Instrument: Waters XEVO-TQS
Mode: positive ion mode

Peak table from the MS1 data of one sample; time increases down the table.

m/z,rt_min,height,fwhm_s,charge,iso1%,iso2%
685.923,6.69,2.2e7,220,-,-,-
832.562,6.69,1.5e7,135,-,-,-
831.602,6.69,1.5e7,133,-,-,-
686.435,6.69,1.4e7,16,-,-,-
758.379,6.70,3.2e7,218,-,-,-
683.426,6.70,2.0e7,216,-,-,-
798.575,6.70,1.9e7,181,-,-,-
750.762,6.70,1.5e7,8,-,-,-
799.599,6.70,1.4e7,10,-,-,-
761.195,6.70,1.3e7,55,-,-,-
445.885,6.70,1.3e7,22,-,-,-
685.411,6.72,2.1e7,212,-,-,-
760.427,6.72,2.0e7,215,-,-,-
387.888,6.72,2.0e7,203,-,-,-
145.003,6.74,1.3e7,25,-,-,-
757.419,6.76,2.2e7,198,-,-,-
609.817,6.76,1.2e7,14,-,-,-
402.355,6.77,1.4e7,17,-,-,-
757.547,6.79,3.4e7,195,-,-,-
270.290,6.81,1.9e7,171,-,-,-
622.426,6.81,1.2e7,12,-,-,-
686.243,6.83,1.9e7,163,-,-,-
798.383,6.83,1.3e7,76,-,-,-
750.698,6.83,1.3e7,16,-,-,-
490.309,6.83,1.2e7,7,-,-,-
760.747,6.84,1.8e7,132,-,-,-
710.182,6.84,1.3e7,8,-,-,-
388.336,6.86,2.3e7,241,-,-,-
459.839,6.86,1.3e7,13,-,-,-
685.219,6.88,2.1e7,224,-,-,-
401.971,6.88,1.3e7,18,-,-,-
179.318,6.90,2.8e7,168,-,-,-
144.875,6.90,1.3e7,16,-,-,-
798.639,6.91,1.9e7,159,-,-,-
402.163,6.91,1.5e7,132,-,-,-
305.628,6.95,2.0e7,281,-,-,-
268.306,6.97,2.5e7,222,-,-,-
359.594,6.97,2.0e7,88,-,-,-
240.522,6.97,1.3e7,18,-,-,-
446.077,6.97,1.2e7,19,-,-,-
799.535,6.97,1.2e7,11,-,-,-
710.246,6.99,1.3e7,20,-,-,-
798.319,6.99,1.2e7,10,-,-,-
356.585,7.00,1.2e7,7,-,-,-
268.498,7.00,1.2e7,6,-,-,-
178.742,7.02,3.4e7,175,-,-,-
178.678,7.02,3.1e7,174,-,-,-
178.614,7.02,2.8e7,174,-,-,-
709.990,7.02,1.1e7,5,-,-,-
686.435,7.04,1.2e7,13,-,-,-
181.303,7.06,1.7e7,26,-,-,-
356.713,7.06,1.3e7,6,-,-,-
446.141,7.06,1.3e7,14,-,-,-
239.818,7.06,1.3e7,8,-,-,-
490.373,7.07,1.4e7,11,-,-,-
534.477,7.07,1.2e7,22,-,-,-
489.797,7.09,1.2e7,8,-,-,-
610.073,7.09,1.2e7,6,-,-,-
178.550,7.13,2.3e7,172,-,-,-
356.841,7.14,1.3e7,18,-,-,-
340.069,7.14,1.2e7,14,-,-,-
622.490,7.14,1.2e7,10,-,-,-
139.625,7.16,1.3e7,7,-,-,-
343.910,7.16,1.2e7,7,-,-,-
751.146,7.20,1.5e7,34,-,-,-
179.382,7.20,1.5e7,25,-,-,-
710.374,7.20,1.1e7,6,-,-,-
162.161,7.21,1.9e7,216,-,-,-
161.713,7.21,1.7e7,149,-,-,-
161.584,7.21,1.4e7,16,-,-,-
402.355,7.21,1.3e7,14,-,-,-
666.336,7.23,1.3e7,10,-,-,-
401.907,7.23,1.3e7,10,-,-,-
117.985,7.25,1.5e7,33,-,-,-
117.921,7.25,1.4e7,24,-,-,-
445.949,7.27,1.4e7,65,-,-,-
161.905,7.29,1.9e7,238,-,-,-
161.649,7.29,1.8e7,77,-,-,-
761.067,7.29,1.3e7,28,-,-,-
798.319,7.30,1.3e7,15,-,-,-
750.826,7.34,1.6e7,49,-,-,-
750.954,7.34,1.6e7,34,-,-,-
118.113,7.34,1.6e7,25,-,-,-
402.035,7.34,1.3e7,41,-,-,-
709.925,7.34,1.2e7,6,-,-,-
162.033,7.36,2.0e7,232,-,-,-
239.818,7.37,1.1e7,10,-,-,-
162.097,7.39,2.0e7,231,-,-,-
162.225,7.39,1.7e7,163,-,-,-
343.782,7.39,1.3e7,14,-,-,-
750.634,7.41,1.4e7,34,-,-,-
754.218,7.41,1.2e7,15,-,-,-
754.026,7.44,1.5e7,7,-,-,-
402.099,7.44,1.4e7,55,-,-,-
761.131,7.44,1.3e7,8,-,-,-
751.338,7.44,1.2e7,4,-,-,-
710.502,7.46,1.2e7,28,-,-,-
445.821,7.46,1.2e7,20,-,-,-
118.177,7.48,1.6e7,29,-,-,-
252.493,7.50,2.3e7,198,-,-,-
750.890,7.50,1.8e7,67,-,-,-
402.355,7.50,1.4e7,10,-,-,-
750.570,7.50,1.3e7,15,-,-,-
324.705,7.51,1.7e7,7,-,-,-
145.003,7.53,2.0e7,118,-,-,-
145.131,7.53,2.0e7,86,-,-,-
144.939,7.53,1.9e7,60,-,-,-
145.067,7.53,1.9e7,129,-,-,-
144.811,7.53,1.9e7,92,-,-,-
233.736,7.53,1.8e7,103,-,-,-
144.747,7.53,1.8e7,95,-,-,-
235.848,7.53,1.6e7,103,-,-,-
144.683,7.53,1.6e7,5,-,-,-
145.195,7.53,1.6e7,8,-,-,-
233.608,7.53,1.5e7,5,-,-,-
324.961,7.53,1.5e7,8,-,-,-
144.619,7.53,1.4e7,5,-,-,-
144.555,7.53,1.3e7,4,-,-,-
324.513,7.53,1.3e7,4,-,-,-
149.804,7.53,1.3e7,8,-,-,-
326.946,7.53,1.2e7,7,-,-,-
144.875,7.55,1.9e7,112,-,-,-
235.720,7.55,1.6e7,96,-,-,-
339.557,7.57,1.8e7,104,-,-,-
339.493,7.57,1.7e7,95,-,-,-
709.925,7.57,1.2e7,8,-,-,-
250.637,7.58,3.1e7,195,-,-,-
339.365,7.58,2.0e7,11,-,-,-
339.429,7.58,1.9e7,83,-,-,-
339.813,7.58,1.8e7,135,-,-,-
339.621,7.58,1.8e7,132,-,-,-
339.685,7.58,1.7e7,114,-,-,-
150.253,7.58,1.5e7,8,-,-,-
150.317,7.58,1.4e7,7,-,-,-
150.189,7.58,1.4e7,7,-,-,-
150.060,7.58,1.3e7,7,-,-,-
340.133,7.58,1.3e7,9,-,-,-
118.177,7.60,1.9e7,95,-,-,-
117.985,7.60,1.9e7,6,-,-,-
118.049,7.60,1.8e7,9,-,-,-
117.857,7.60,1.8e7,87,-,-,-
118.241,7.60,1.7e7,31,-,-,-
340.005,7.60,1.6e7,112,-,-,-
343.910,7.60,1.6e7,46,-,-,-
118.113,7.60,1.6e7,9,-,-,-
117.921,7.60,1.5e7,6,-,-,-
446.269,7.62,1.6e7,20,-,-,-
340.069,7.62,1.6e7,50,-,-,-
117.793,7.62,1.5e7,8,-,-,-
343.846,7.62,1.4e7,54,-,-,-
343.590,7.62,1.2e7,6,-,-,-
179.126,7.66,3.2e7,5,-,-,-
179.062,7.66,3.0e7,5,-,-,-
178.934,7.66,2.9e7,5,-,-,-
178.742,7.66,2.9e7,5,-,-,-
178.870,7.66,2.9e7,5,-,-,-
178.806,7.66,2.8e7,5,-,-,-
178.998,7.66,2.8e7,5,-,-,-
179.190,7.66,2.7e7,5,-,-,-
179.254,7.66,2.4e7,5,-,-,-
534.413,7.66,1.8e7,156,-,-,-
267.538,7.66,1.8e7,8,-,-,-
341.285,7.66,1.3e7,52,-,-,-
253.197,7.69,2.2e7,200,-,-,-
710.246,7.69,1.7e7,113,-,-,-
754.026,7.69,1.4e7,12,-,-,-
402.227,7.69,1.4e7,51,-,-,-
665.760,7.69,1.2e7,22,-,-,-
666.528,7.69,1.1e7,13,-,-,-
489.925,7.71,1.7e7,144,-,-,-
489.733,7.71,1.3e7,17,-,-,-
234.056,7.73,2.3e7,104,-,-,-
534.349,7.73,2.0e7,227,-,-,-
233.864,7.73,1.8e7,103,-,-,-
324.961,7.73,1.8e7,66,-,-,-
235.912,7.73,1.8e7,100,-,-,-
235.976,7.73,1.7e7,104,-,-,-
324.833,7.73,1.7e7,91,-,-,-
144.683,7.73,1.6e7,11,-,-,-
233.608,7.73,1.5e7,87,-,-,-
145.195,7.73,1.4e7,6,-,-,-
325.025,7.73,1.3e7,16,-,-,-
233.928,7.75,2.0e7,102,-,-,-
234.120,7.75,1.8e7,99,-,-,-
233.672,7.75,1.6e7,105,-,-,-
235.592,7.75,1.6e7,7,-,-,-
236.104,7.75,1.5e7,7,-,-,-
445.885,7.75,1.4e7,36,-,-,-
402.291,7.75,1.3e7,60,-,-,-
250.509,7.76,2.5e7,178,-,-,-
489.989,7.76,1.8e7,160,-,-,-
750.570,7.76,1.5e7,31,-,-,-
326.690,7.76,1.3e7,17,-,-,-
490.501,7.76,1.3e7,85,-,-,-
709.798,7.76,1.2e7,8,-,-,-
326.754,7.76,1.1e7,7,-,-,-
751.146,7.78,1.9e7,91,-,-,-
750.826,7.78,1.7e7,101,-,-,-
751.082,7.78,1.7e7,161,-,-,-
751.018,7.78,1.6e7,143,-,-,-
149.932,7.78,1.5e7,12,-,-,-
750.634,7.78,1.5e7,41,-,-,-
150.125,7.78,1.5e7,20,-,-,-
751.210,7.78,1.5e7,44,-,-,-
754.090,7.78,1.4e7,6,-,-,-
710.438,7.78,1.4e7,21,-,-,-
754.282,7.78,1.3e7,13,-,-,-
402.355,7.78,1.3e7,6,-,-,-
485.764,7.78,1.2e7,6,-,-,-
490.309,7.80,2.1e7,140,-,-,-
750.890,7.80,1.8e7,99,-,-,-
150.317,7.80,1.5e7,8,-,-,-
760.939,7.80,1.3e7,20,-,-,-
578.580,7.80,1.3e7,17,-,-,-
252.941,7.82,3.2e7,199,-,-,-
621.914,7.82,2.1e7,178,-,-,-
621.978,7.82,2.0e7,147,-,-,-
621.786,7.82,1.7e7,126,-,-,-
150.253,7.82,1.6e7,20,-,-,-
117.921,7.82,1.6e7,76,-,-,-
446.013,7.82,1.4e7,30,-,-,-
446.333,7.82,1.4e7,24,-,-,-
446.269,7.82,1.2e7,6,-,-,-
534.029,7.83,2.2e7,248,-,-,-
118.305,7.83,1.5e7,14,-,-,-
754.218,7.85,1.4e7,81,-,-,-
760.875,7.85,1.3e7,16,-,-,-
250.701,7.87,3.3e7,200,-,-,-
710.374,7.87,1.4e7,31,-,-,-
666.464,7.87,1.3e7,34,-,-,-
666.016,7.89,1.6e7,143,-,-,-
665.888,7.89,1.3e7,24,-,-,-
326.433,7.89,1.3e7,21,-,-,-
402.419,7.89,1.2e7,8,-,-,-
489.797,7.90,1.6e7,114,-,-,-
750.698,7.90,1.5e7,104,-,-,-
665.824,7.90,1.5e7,96,-,-,-
798.383,7.90,1.2e7,15,-,-,-
250.829,7.92,3.4e7,200,-,-,-
250.957,7.92,3.4e7,194,-,-,-
251.085,7.92,3.2e7,184,-,-,-
250.445,7.92,2.2e7,183,-,-,-
489.733,7.92,1.4e7,74,-,-,-
117.793,7.92,1.4e7,68,-,-,-
251.149,7.94,3.0e7,177,-,-,-
709.925,7.96,1.5e7,87,-,-,-
326.498,7.96,1.5e7,18,-,-,-
490.245,7.97,2.1e7,169,-,-,-
326.561,7.97,1.6e7,42,-,-,-
578.516,7.97,1.6e7,111,-,-,-
326.754,7.97,1.4e7,13,-,-,-
162.289,7.97,1.3e7,12,-,-,-
324.449,7.97,1.2e7,47,-,-,-
665.760,7.97,1.2e7,5,-,-,-
342.117,7.99,1.7e7,102,-,-,-
235.528,7.99,1.2e7,6,-,-,-
578.324,8.01,2.1e7,197,-,-,-
161.841,8.01,2.0e7,195,-,-,-
233.992,8.01,1.8e7,104,-,-,-
161.649,8.01,1.7e7,84,-,-,-
236.040,8.01,1.7e7,99,-,-,-
269.458,8.01,1.5e7,71,-,-,-
251.277,8.01,1.5e7,110,-,-,-
250.381,8.01,1.3e7,56,-,-,-
686.115,8.01,1.3e7,14,-,-,-
180.727,8.01,1.2e7,12,-,-,-
341.285,8.01,1.2e7,17,-,-,-
622.554,8.03,1.4e7,42,-,-,-
622.234,8.05,1.9e7,143,-,-,-
666.336,8.05,1.5e7,107,-,-,-
666.080,8.06,1.6e7,159,-,-,-
324.577,8.06,1.5e7,67,-,-,-
324.705,8.06,1.5e7,59,-,-,-
235.592,8.06,1.4e7,73,-,-,-
326.626,8.08,1.4e7,55,-,-,-
324.513,8.08,1.4e7,90,-,-,-
236.104,8.08,1.3e7,73,-,-,-
322.785,8.08,1.3e7,19,-,-,-
709.862,8.10,1.5e7,101,-,-,-
666.464,8.12,1.2e7,7,-,-,-
445.949,8.13,1.4e7,66,-,-,-
753.962,8.15,1.3e7,69,-,-,-
446.141,8.17,1.5e7,113,-,-,-
240.074,8.19,1.2e7,7,-,-,-
533.645,8.19,1.2e7,13,-,-,-
343.910,8.19,1.2e7,7,-,-,-
233.480,8.19,1.1e7,11,-,-,-
577.940,8.20,2.0e7,213,-,-,-
326.433,8.20,1.1e7,7,-,-,-
710.118,8.22,1.6e7,114,-,-,-
753.898,8.22,1.2e7,16,-,-,-
751.274,8.22,1.2e7,14,-,-,-
490.053,8.24,1.8e7,151,-,-,-
685.603,8.24,1.2e7,10,-,-,-
401.971,8.24,1.2e7,5,-,-,-
750.762,8.26,1.6e7,143,-,-,-
754.026,8.26,1.4e7,69,-,-,-
326.946,8.26,1.3e7,17,-,-,-
578.452,8.27,1.8e7,157,-,-,-
534.541,8.27,1.4e7,102,-,-,-
118.113,8.29,1.8e7,81,-,-,-
446.013,8.29,1.6e7,63,-,-,-
710.374,8.29,1.4e7,65,-,-,-
710.502,8.29,1.3e7,44,-,-,-
445.821,8.29,1.2e7,63,-,-,-
322.913,8.29,1.1e7,7,-,-,-
578.068,8.31,2.3e7,186,-,-,-
577.876,8.31,2.0e7,181,-,-,-
533.901,8.31,2.0e7,161,-,-,-
490.181,8.31,1.9e7,183,-,-,-
446.077,8.31,1.5e7,114,-,-,-
533.709,8.31,1.4e7,96,-,-,-
402.227,8.31,1.4e7,44,-,-,-
754.410,8.31,1.3e7,61,-,-,-
325.025,8.31,1.2e7,14,-,-,-
533.965,8.33,2.2e7,192,-,-,-
578.196,8.33,2.1e7,222,-,-,-
622.106,8.33,2.0e7,205,-,-,-
489.861,8.33,1.7e7,122,-,-,-
235.784,8.33,1.7e7,99,-,-,-
577.748,8.33,1.7e7,107,-,-,-
666.144,8.33,1.6e7,138,-,-,-
710.310,8.33,1.6e7,127,-,-,-
445.885,8.33,1.3e7,52,-,-,-
797.999,8.33,1.1e7,14,-,-,-
445.757,8.33,1.1e7,14,-,-,-
490.437,8.35,1.6e7,99,-,-,-
240.394,8.35,1.3e7,13,-,-,-
240.138,8.35,1.3e7,46,-,-,-
118.305,8.36,1.6e7,56,-,-,-
710.182,8.36,1.5e7,123,-,-,-
402.291,8.36,1.2e7,23,-,-,-
710.566,8.36,1.2e7,11,-,-,-
343.846,8.36,1.0e7,8,-,-,-
534.285,8.38,2.2e7,237,-,-,-
534.477,8.38,1.9e7,106,-,-,-
144.683,8.38,1.3e7,58,-,-,-
401.971,8.38,1.2e7,14,-,-,-
578.260,8.40,2.1e7,241,-,-,-
233.800,8.40,1.7e7,104,-,-,-
665.952,8.40,1.7e7,129,-,-,-
180.855,8.40,1.6e7,75,-,-,-
487.237,8.40,1.3e7,13,-,-,-
754.154,8.42,1.4e7,93,-,-,-
753.898,8.42,1.2e7,40,-,-,-
753.834,8.42,1.2e7,31,-,-,-
326.626,8.42,1.1e7,12,-,-,-
117.985,8.43,1.9e7,81,-,-,-
118.241,8.43,1.8e7,74,-,-,-
798.127,8.43,1.1e7,6,-,-,-
533.645,8.43,1.0e7,24,-,-,-
665.760,8.45,1.3e7,49,-,-,-
622.682,8.45,1.2e7,11,-,-,-
534.157,8.47,2.2e7,193,-,-,-
622.298,8.47,2.0e7,158,-,-,-
622.426,8.47,1.8e7,127,-,-,-
709.990,8.47,1.6e7,115,-,-,-
798.383,8.47,1.3e7,39,-,-,-
710.054,8.49,1.7e7,120,-,-,-
709.798,8.49,1.4e7,38,-,-,-
666.656,8.49,1.0e7,8,-,-,-
666.272,8.50,1.8e7,137,-,-,-
666.208,8.50,1.7e7,137,-,-,-
666.400,8.50,1.5e7,99,-,-,-
621.658,8.50,1.1e7,5,-,-,-
578.004,8.52,2.2e7,196,-,-,-
161.777,8.52,2.0e7,238,-,-,-
622.490,8.52,1.6e7,108,-,-,-
388.464,8.52,1.2e7,10,-,-,-
751.274,8.52,1.1e7,6,-,-,-
622.170,8.54,1.9e7,200,-,-,-
150.253,8.54,1.5e7,60,-,-,-
710.438,8.54,1.3e7,38,-,-,-
685.987,8.54,1.1e7,8,-,-,-
402.419,8.54,1.1e7,22,-,-,-
533.837,8.56,1.9e7,147,-,-,-
622.042,8.56,1.9e7,166,-,-,-
161.584,8.56,1.5e7,75,-,-,-
340.069,8.56,1.2e7,8,-,-,-
401.907,8.56,1.0e7,29,-,-,-
487.173,8.57,1.1e7,8,-,-,-
178.806,8.59,3.0e7,111,-,-,-
489.669,8.59,1.1e7,13,-,-,-
150.189,8.61,1.7e7,86,-,-,-
150.125,8.61,1.6e7,74,-,-,-
622.554,8.61,1.5e7,47,-,-,-
622.618,8.61,1.3e7,46,-,-,-
145.195,8.61,1.2e7,40,-,-,-
118.369,8.61,1.1e7,10,-,-,-
750.634,8.61,1.1e7,11,-,-,-
118.049,8.63,1.8e7,77,-,-,-
149.868,8.63,1.7e7,94,-,-,-
577.812,8.63,1.7e7,155,-,-,-
178.742,8.64,3.0e7,92,-,-,-
178.678,8.64,2.8e7,88,-,-,-
578.388,8.64,2.0e7,199,-,-,-
490.373,8.64,1.7e7,113,-,-,-
665.888,8.64,1.6e7,69,-,-,-
446.205,8.64,1.4e7,120,-,-,-
179.382,8.64,1.3e7,37,-,-,-
